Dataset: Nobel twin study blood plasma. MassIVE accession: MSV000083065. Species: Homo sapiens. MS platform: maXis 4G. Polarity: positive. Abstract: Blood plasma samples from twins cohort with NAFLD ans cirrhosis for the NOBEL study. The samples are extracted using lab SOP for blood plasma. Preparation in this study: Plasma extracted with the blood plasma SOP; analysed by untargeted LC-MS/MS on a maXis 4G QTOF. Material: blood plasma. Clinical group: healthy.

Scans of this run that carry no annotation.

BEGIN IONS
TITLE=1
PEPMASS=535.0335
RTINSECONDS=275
535.030 999
302.996 338
188.071 258
348.981 255
201.959 220
142.067 217
346.976 190
452.121 186
247.947 165
303.984 165
255.002 162
329.011 162
531.999 162
293.960 155
364.862 148
427.141 148
348.921 145
464.522 145
514.956 141
101.058 138
202.870 138
377.954 138
453.912 138
511.659 138
126.022 134
487.002 134
84.044 131
276.967 131
END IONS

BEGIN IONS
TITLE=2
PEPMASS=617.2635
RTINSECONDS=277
480.214 999
225.934 734
248.912 612
229.924 544
582.244 517
120.078 476
286.129 462
413.979 455
478.218 442
162.054 435
212.916 421
481.215 421
301.118 408
456.218 408
539.997 387
414.014 360
244.928 353
400.166 353
285.129 340
457.493 340
353.168 326
435.981 326
299.143 320
250.919 313
290.929 313
463.238 313
477.987 306
236.976 299
END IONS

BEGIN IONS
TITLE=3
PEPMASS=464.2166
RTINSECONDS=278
464.219 999
297.123 592
298.128 212
299.136 126
134.099 102
316.141 93
345.176 92
331.171 82
346.190 80
347.190 75
412.289 71
445.812 66
281.079 64
353.113 64
252.125 63
404.191 61
293.136 58
351.332 58
250.141 57
317.156 57
358.935 54
121.102 51
296.133 49
188.956 48
299.166 48
449.214 48
106.880 47
240.015 47
END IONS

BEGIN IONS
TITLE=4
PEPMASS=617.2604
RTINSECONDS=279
481.209 999
480.215 965
291.133 756
267.116 613
204.975 562
289.933 562
329.952 520
475.995 453
366.969 437
303.134 428
478.202 428
449.081 420
125.035 411
227.924 411
393.972 403
167.998 386
265.143 386
272.939 378
157.089 369
125.994 361
310.943 353
390.186 353
433.195 344
437.192 344
332.940 327
243.946 319
345.161 319
421.047 319
END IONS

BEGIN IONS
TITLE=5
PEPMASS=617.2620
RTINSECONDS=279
480.211 999
478.184 634
540.007 577
299.139 567
481.210 485
558.035 375
456.878 365
285.128 312
357.167 312
496.764 312
617.267 303
152.070 274
582.265 250
207.949 240
450.191 235
267.951 230
429.081 230
526.574 230
212.913 221
244.936 211
246.925 211
248.912 211
260.004 211
614.244 211
166.083 207
411.977 207
283.103 202
386.808 202
END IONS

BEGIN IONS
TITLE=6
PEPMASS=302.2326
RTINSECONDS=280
302.235 999
85.028 460
243.159 138
235.965 99
255.087 92
247.086 89
230.076 74
156.932 71
211.005 71
248.086 71
269.070 71
95.084 66
117.071 66
166.944 66
235.009 64
244.046 62
220.857 59
225.039 59
256.104 59
185.047 57
285.192 57
143.050 54
155.988 54
172.071 53
243.027 53
298.892 51
263.026 49
175.028 48
END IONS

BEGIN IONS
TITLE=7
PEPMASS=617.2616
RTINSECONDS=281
480.211 999
478.206 649
194.085 588
539.998 527
225.933 494
304.138 372
287.949 366
291.118 361
239.126 355
288.144 322
455.978 289
318.161 283
463.184 278
285.128 272
548.219 266
391.194 261
465.238 244
481.224 244
558.009 244
436.874 239
188.158 233
355.915 233
301.120 228
121.081 222
199.047 222
393.976 222
432.198 222
509.017 216
END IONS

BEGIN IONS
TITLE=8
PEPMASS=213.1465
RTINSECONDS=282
213.149 999
125.984 190
165.004 155
131.925 129
156.943 112
170.943 109
172.997 109
205.006 100
143.998 83
141.055 75
190.962 72
132.955 69
130.972 52
149.940 52
END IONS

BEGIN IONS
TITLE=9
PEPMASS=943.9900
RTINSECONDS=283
943.999 999
940.977 92
302.150 83
453.835 80
628.932 80
261.025 70
83.017 69
410.862 67
774.481 67
856.657 64
617.871 62
850.542 61
815.233 59
905.883 59
278.851 58
255.206 56
243.015 53
273.226 53
490.995 53
514.822 53
820.936 53
416.108 52
753.080 52
181.067 50
856.034 50
185.134 48
419.025 48
443.995 48
END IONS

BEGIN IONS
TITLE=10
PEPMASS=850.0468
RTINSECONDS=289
807.997 999
675.982 138
809.014 102
245.937 89
850.046 54
227.928 52
810.010 49
269.141 45
386.210 45
569.085 44
320.947 43
391.945 41
604.206 41
396.958 40
561.147 40
712.476 40
196.079 39
276.966 37
468.914 37
730.573 37
185.069 35
250.910 35
426.262 34
348.011 33
693.996 33
834.328 33
359.946 32
516.952 32
END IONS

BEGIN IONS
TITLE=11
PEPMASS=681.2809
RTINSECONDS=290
299.140 999
429.171 585
300.146 306
329.148 168
289.079 149
360.814 146
411.154 144
285.120 135
198.764 133
366.159 127
430.124 127
137.069 125
225.101 122
564.585 122
370.152 116
293.109 111
613.227 108
282.071 106
358.972 106
412.161 106
333.900 103
391.203 103
499.808 103
608.240 103
678.136 100
443.139 97
586.111 97
271.133 95
END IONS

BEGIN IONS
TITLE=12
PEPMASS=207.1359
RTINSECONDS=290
207.135 999
163.115 216
174.083 188
162.011 117
125.986 111
149.065 105
131.005 102
165.100 89
86.044 86
177.990 86
176.985 74
144.989 62
143.071 59
121.048 55
102.972 49
END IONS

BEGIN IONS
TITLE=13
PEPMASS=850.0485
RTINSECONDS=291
807.999 999
227.926 180
850.048 159
809.000 142
431.953 80
245.941 76
675.981 69
299.937 67
543.961 66
243.139 65
658.895 56
660.378 54
178.135 51
649.632 49
185.950 48
236.958 47
126.974 43
563.973 43
86.097 42
539.695 42
462.112 41
178.904 40
341.019 40
791.021 40
451.966 39
847.250 39
155.083 38
408.923 38
END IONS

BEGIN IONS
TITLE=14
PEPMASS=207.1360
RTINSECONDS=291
207.137 999
181.060 190
182.126 184
149.008 171
165.115 165
84.079 121
125.985 112
166.980 112
178.055 109
162.008 106
164.118 106
188.144 103
163.998 90
122.020 81
143.998 75
149.061 65
80.946 62
109.013 62
191.162 56
82.945 34
END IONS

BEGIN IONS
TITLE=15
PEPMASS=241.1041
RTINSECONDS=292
241.104 999
75.082 137
114.967 103
97.064 91
224.208 84
181.089 81
186.976 79
188.124 79
113.062 77
191.974 77
201.200 77
138.991 74
192.017 74
162.970 72
154.863 60
201.064 60
173.098 57
141.959 55
156.998 46
157.977 36
168.931 31
157.994 26
END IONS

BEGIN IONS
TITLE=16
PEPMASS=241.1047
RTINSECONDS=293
241.102 999
167.070 114
185.997 114
159.975 109
216.025 94
236.248 94
115.047 90
182.123 72
158.015 68
109.088 66
175.039 66
224.077 66
144.042 61
237.086 57
138.989 50
180.900 50
169.928 48
177.025 35
139.112 33
END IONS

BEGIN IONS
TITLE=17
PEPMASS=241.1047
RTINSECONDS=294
241.105 999
159.970 141
205.999 84
177.957 75
183.108 70
207.144 69
123.117 66
141.923 58
141.959 58
170.927 55
184.109 54
123.081 52
149.001 52
199.989 52
223.158 50
204.024 49
131.975 46
183.990 46
207.065 46
81.068 44
203.056 44
138.988 43
219.017 43
191.055 31
END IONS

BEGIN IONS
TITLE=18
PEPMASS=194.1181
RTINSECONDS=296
194.120 999
135.044 295
192.071 149
179.024 106
153.006 92
154.063 88
163.995 78
178.997 76
133.061 74
176.978 66
153.036 63
134.964 45
100.986 43
163.014 39
END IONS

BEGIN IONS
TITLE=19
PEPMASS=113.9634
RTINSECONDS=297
113.962 999
110.037 136
90.951 127
90.023 112
85.066 106
100.946 103
END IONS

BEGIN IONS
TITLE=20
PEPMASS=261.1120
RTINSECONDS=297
199.981 999
153.010 803
196.954 803
235.079 754
116.071 737
240.043 704
144.994 655
130.982 623
180.030 623
202.097 573
237.966 557
184.924 541
197.958 492
223.055 492
136.987 475
149.008 475
227.120 426
194.003 410
100.993 360
245.122 360
238.021 328
142.978 311
204.110 295
138.999 197
END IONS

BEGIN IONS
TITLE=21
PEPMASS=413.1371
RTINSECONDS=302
142.939 999
254.199 266
270.025 144
254.823 132
253.193 117
336.218 109
411.175 109
157.066 107
159.081 102
297.141 102
243.145 99
144.936 92
274.932 89
354.123 89
198.136 87
288.993 87
237.085 82
245.155 82
171.992 80
202.216 77
204.908 77
167.141 75
196.131 75
322.076 75
86.098 70
141.068 70
296.196 70
349.228 67
END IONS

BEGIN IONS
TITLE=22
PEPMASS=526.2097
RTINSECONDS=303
443.145 999
425.127 387
507.514 250
213.968 153
431.290 153
485.175 153
136.919 150
507.193 145
242.930 142
483.104 142
484.131 136
303.004 131
190.947 128
484.175 128
363.191 125
194.931 122
441.023 122
445.135 122
195.957 114
272.202 114
461.166 114
222.881 111
169.155 109
248.988 106
396.195 106
506.293 106
128.061 103
177.959 103
END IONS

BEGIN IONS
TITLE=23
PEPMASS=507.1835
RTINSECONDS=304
443.143 999
444.145 563
113.965 337
484.168 330
425.124 303
486.168 231
363.185 207
343.137 197
195.959 175
231.981 162
234.943 162
327.159 151
131.088 146
81.071 120
164.921 120
345.160 117
443.418 114
480.489 112
254.202 104
361.150 101
213.020 98
371.984 98
463.114 96
498.506 96
360.047 93
466.150 93
492.267 93
130.977 90
END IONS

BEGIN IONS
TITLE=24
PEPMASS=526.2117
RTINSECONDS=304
443.140 999
484.173 356
154.935 260
136.922 251
195.961 243
327.157 152
345.176 150
172.005 141
309.249 138
483.179 135
143.087 127
461.056 127
430.292 124
444.146 124
230.990 121
485.130 121
503.167 121
425.122 119
407.114 116
426.140 116
461.148 116
447.131 113
187.111 110
214.170 110
142.936 107
377.886 107
256.190 104
302.128 104
END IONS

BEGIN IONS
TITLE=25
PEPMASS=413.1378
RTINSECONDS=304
142.940 999
157.102 151
253.193 146
320.862 101
343.157 101
359.261 96
411.305 96
254.211 91
342.928 91
344.130 91
300.156 89
354.951 89
133.100 86
196.122 84
309.845 84
185.114 81
289.188 77
295.099 74
160.120 72
312.138 72
235.169 69
372.986 69
272.199 67
293.229 67
311.126 67
224.155 65
262.971 65
160.961 62
END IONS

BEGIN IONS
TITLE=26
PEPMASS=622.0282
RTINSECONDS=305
622.032 999
540.013 153
448.308 114
309.257 105
355.268 63
201.165 54
271.212 53
229.923 47
297.219 47
430.295 42
287.949 42
267.945 41
349.968 39
449.311 39
477.995 37
337.245 33
558.001 31
413.974 29
185.136 29
319.243 28
247.941 28
248.920 28
266.925 28
351.951 27
289.937 25
456.002 25
423.904 24
489.737 24
END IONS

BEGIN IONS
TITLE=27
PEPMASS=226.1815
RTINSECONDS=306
226.182 999
84.960 337
202.089 300
143.000 250
180.175 244
181.031 210
161.025 130
163.148 124
157.018 118
102.971 114
190.064 114
163.959 111
107.087 105
132.082 105
128.952 99
144.003 99
113.064 96
201.995 74
185.925 62
149.095 59
193.039 43
END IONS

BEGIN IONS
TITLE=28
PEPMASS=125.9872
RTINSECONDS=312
84.961 999
102.967 167
114.030 153
112.028 118
84.079 101
87.003 88
87.026 85
97.991 60
92.024 33
END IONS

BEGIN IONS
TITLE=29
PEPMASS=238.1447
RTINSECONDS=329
238.148 999
178.124 366
179.128 245
191.147 137
119.091 108
165.017 82
163.007 67
152.023 63
109.064 59
136.110 58
196.949 56
128.960 50
177.057 35
176.912 33
137.097 24
END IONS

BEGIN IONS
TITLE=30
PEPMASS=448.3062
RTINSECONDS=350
448.309 999
430.308 363
201.164 295
309.263 272
319.236 224
337.259 156
374.266 153
355.257 148
245.153 122
275.007 122
197.086 119
245.118 119
355.284 119
125.057 116
209.131 111
310.255 111
171.118 108
405.174 108
175.148 105
130.077 99
183.133 99
378.740 99
143.087 97
148.122 97
203.021 97
199.130 94
363.086 94
418.035 94
END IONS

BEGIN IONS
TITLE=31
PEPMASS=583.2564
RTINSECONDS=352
583.263 999
297.125 841
298.117 202
522.248 180
285.128 174
287.133 161
299.153 161
392.932 152
301.149 149
226.117 143
495.203 143
568.244 143
557.310 133
168.940 127
227.115 124
302.837 124
305.120 124
371.010 124
120.077 121
300.144 118
563.959 118
298.916 115
458.496 115
581.256 115
119.015 109
358.696 109
397.955 109
283.109 105
END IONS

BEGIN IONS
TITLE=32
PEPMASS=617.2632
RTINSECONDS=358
599.249 999
581.245 872
600.256 654
617.268 593
297.118 527
299.141 484
186.967 430
144.067 400
197.104 400
427.518 388
477.999 388
281.283 309
171.117 303
162.112 297
444.376 297
540.010 291
353.996 279
161.134 272
413.974 266
443.150 260
483.920 260
493.198 260
570.815 260
285.950 254
580.230 254
199.091 248
227.930 248
239.117 248
END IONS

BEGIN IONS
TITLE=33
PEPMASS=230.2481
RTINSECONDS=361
230.250 999
208.148 225
93.070 189
135.115 180
127.093 177
199.033 177
211.130 177
225.033 173
195.001 169
218.113 165
155.104 160
183.974 156
85.063 152
212.237 152
211.203 148
146.071 140
211.063 140
181.105 136
98.977 120
198.080 120
85.102 116
153.960 116
169.123 108
125.985 104
170.980 100
194.861 96
130.980 88
206.930 88
END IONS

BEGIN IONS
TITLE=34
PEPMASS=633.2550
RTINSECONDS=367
633.258 999
299.139 741
239.119 279
300.144 197
285.129 156
287.138 152
211.119 142
531.203 142
231.111 125
113.024 104
135.099 99
179.007 94
286.883 94
226.108 91
409.149 91
145.008 89
199.123 89
598.810 89
631.219 89
183.092 87
211.141 87
294.090 87
351.145 87
228.129 84
409.966 84
157.141 82
207.106 82
214.072 82
END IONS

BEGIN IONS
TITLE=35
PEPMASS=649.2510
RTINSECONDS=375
649.250 999
299.140 743
300.143 239
326.126 126
429.165 105
225.104 100
428.160 99
285.122 64
255.118 60
284.124 54
315.118 41
221.129 40
222.073 40
227.116 39
257.130 37
271.144 35
615.216 35
194.098 33
251.120 33
310.104 33
472.184 33
227.079 31
586.831 31
221.067 30
269.312 30
295.043 30
301.143 30
341.195 29
END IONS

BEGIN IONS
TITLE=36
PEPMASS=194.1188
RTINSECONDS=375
194.119 999
135.043 255
166.084 233
151.061 128
179.096 88
152.935 75
178.024 75
134.058 71
161.197 71
164.015 69
172.980 69
136.925 66
188.923 66
152.031 58
80.948 56
131.054 56
166.860 56
170.948 56
129.984 49
121.090 43
81.975 39
END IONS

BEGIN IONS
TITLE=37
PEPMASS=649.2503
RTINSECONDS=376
299.139 999
649.252 802
300.145 403
428.151 107
429.165 107
211.091 67
237.102 65
211.122 62
325.115 62
301.120 54
285.124 54
271.147 51
326.126 50
255.112 48
472.184 44
239.120 42
284.117 42
340.202 42
167.078 38
297.219 38
378.922 38
212.130 35
327.127 35
326.096 33
312.117 32
188.070 30
END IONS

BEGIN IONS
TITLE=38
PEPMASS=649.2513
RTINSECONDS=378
299.139 999
649.257 490
211.120 164
300.147 160
240.128 150
630.238 140
491.263 135
326.102 127
205.064 113
226.111 113
129.102 109
198.115 95
200.099 89
379.122 89
500.606 87
566.614 87
334.920 85
453.047 81
472.184 79
253.192 77
271.147 77
322.032 77
382.292 77
514.953 77
137.094 75
301.128 75
402.810 75
511.922 75
END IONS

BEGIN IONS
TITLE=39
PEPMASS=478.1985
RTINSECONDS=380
299.141 999
287.140 594
478.195 538
194.083 388
451.205 359
288.147 282
450.208 272
460.184 242
297.130 222
344.152 219
317.156 216
272.118 202
227.114 179
350.180 176
225.043 169
339.185 169
452.209 169
184.095 166
213.101 163
462.011 159
224.109 156
127.974 149
269.136 149
183.105 139
146.057 136
251.118 136
351.141 129
195.087 126
END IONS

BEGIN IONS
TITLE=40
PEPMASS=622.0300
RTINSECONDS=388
622.032 999
540.009 117
286.149 75
331.957 63
413.979 59
478.001 49
269.937 42
247.931 41
201.057 39
232.927 38
455.985 37
494.003 37
186.965 37
245.938 35
248.915 34
340.170 33
351.958 33
393.961 33
204.972 32
287.146 32
195.960 30
359.243 30
274.932 29
476.991 29
121.105 27
296.947 26
329.956 26
244.924 26
END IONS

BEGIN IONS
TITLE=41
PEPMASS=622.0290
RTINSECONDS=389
622.030 999
540.008 108
269.938 88
289.937 73
246.920 63
475.997 63
185.954 54
331.959 43
245.940 37
477.995 34
371.966 33
478.974 33
333.954 29
229.922 28
309.944 28
492.692 28
210.919 27
526.662 27
337.066 26
286.942 25
413.975 24
581.359 24
164.956 23
267.942 23
508.947 23
310.946 23
411.994 23
480.588 23
END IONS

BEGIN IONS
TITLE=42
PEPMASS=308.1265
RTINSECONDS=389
308.131 999
292.233 186
179.042 182
239.089 182
227.094 171
256.087 160
169.047 152
291.197 130
145.054 126
243.849 115
135.126 111
229.078 111
204.053 108
189.022 100
258.907 97
112.989 89
284.825 89
274.097 85
249.073 48
END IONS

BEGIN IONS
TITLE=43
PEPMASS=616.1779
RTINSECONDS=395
616.178 999
557.161 800
499.161 578
498.140 498
558.167 445
228.911 302
483.130 242
497.144 236
496.146 229
543.148 189
365.194 163
285.942 159
440.071 143
555.169 136
495.142 123
311.952 120
383.328 120
429.237 120
501.162 120
511.145 120
268.933 116
486.153 116
575.874 116
243.947 113
400.709 113
582.196 113
614.191 113
229.922 110
END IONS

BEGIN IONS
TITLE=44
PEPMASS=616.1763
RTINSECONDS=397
616.178 999
498.149 640
558.176 198
557.154 177
556.169 126
247.931 120
381.130 114
497.142 112
225.934 109
245.940 109
227.925 105
575.099 103
289.941 92
412.833 92
534.865 92
599.256 90
210.913 84
499.148 84
470.032 80
495.053 74
510.054 74
528.122 74
559.162 74
439.209 71
332.995 69
614.188 69
207.926 67
327.033 67
END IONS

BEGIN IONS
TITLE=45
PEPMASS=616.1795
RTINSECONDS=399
616.178 999
498.149 981
557.167 517
499.155 294
229.921 253
497.145 193
287.950 183
558.161 178
614.164 158
323.931 143
288.994 118
331.950 113
270.913 110
185.007 100
496.151 100
186.966 95
477.991 95
600.250 95
296.932 93
423.213 93
559.148 93
572.154 93
411.186 90
412.186 90
508.893 90
287.132 88
301.095 88
488.147 88
END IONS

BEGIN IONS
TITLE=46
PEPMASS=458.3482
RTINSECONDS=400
458.352 999
85.029 244
344.943 103
318.191 72
397.025 71
317.183 66
265.174 62
167.143 60
182.163 59
172.903 55
283.197 55
225.109 52
205.116 51
284.935 51
395.156 51
112.993 49
99.989 48
263.116 48
315.255 48
211.065 46
222.895 46
438.329 46
166.021 45
233.237 45
165.980 43
229.083 43
310.004 43
419.149 43
END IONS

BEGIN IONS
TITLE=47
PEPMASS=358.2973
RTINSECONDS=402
358.298 999
85.028 269
299.219 81
197.176 63
250.268 62
288.042 62
82.075 61
337.097 58
225.043 55
84.080 54
272.213 54
169.197 52
150.137 51
321.142 51
162.112 50
165.089 50
334.840 50
341.252 48
93.068 46
133.103 46
157.126 46
140.059 44
198.092 43
104.104 40
128.068 39
287.035 39
313.214 39
184.941 36
END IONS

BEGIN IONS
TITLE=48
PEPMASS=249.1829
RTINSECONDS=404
249.185 999
182.079 187
121.099 181
245.088 142
184.963 123
162.064 114
85.064 112
207.017 112
236.092 112
84.961 109
187.044 109
225.117 106
202.961 100
135.086 98
136.072 98
76.928 92
207.122 89
222.157 84
129.069 81
216.021 39
END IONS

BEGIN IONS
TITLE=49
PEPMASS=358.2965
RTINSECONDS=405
358.300 999
85.027 427
294.282 118
123.113 106
251.050 102
236.088 96
127.147 85
84.079 81
244.949 81
322.241 79
85.082 75
296.977 75
164.119 73
80.949 69
201.130 69
338.225 69
341.176 69
343.093 69
230.041 65
293.120 63
299.197 63
196.891 59
299.174 59
332.188 59
216.973 51
194.917 47
228.968 47
300.059 47
END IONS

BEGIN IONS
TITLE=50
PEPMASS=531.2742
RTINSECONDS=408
119.086 999
133.065 136
120.089 116
263.129 109
531.277 103
111.044 42
118.087 41
397.202 31
END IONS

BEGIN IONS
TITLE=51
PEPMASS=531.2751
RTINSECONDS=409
119.085 999
531.277 124
133.066 110
118.086 97
120.088 93
263.128 66
135.080 55
397.201 33
END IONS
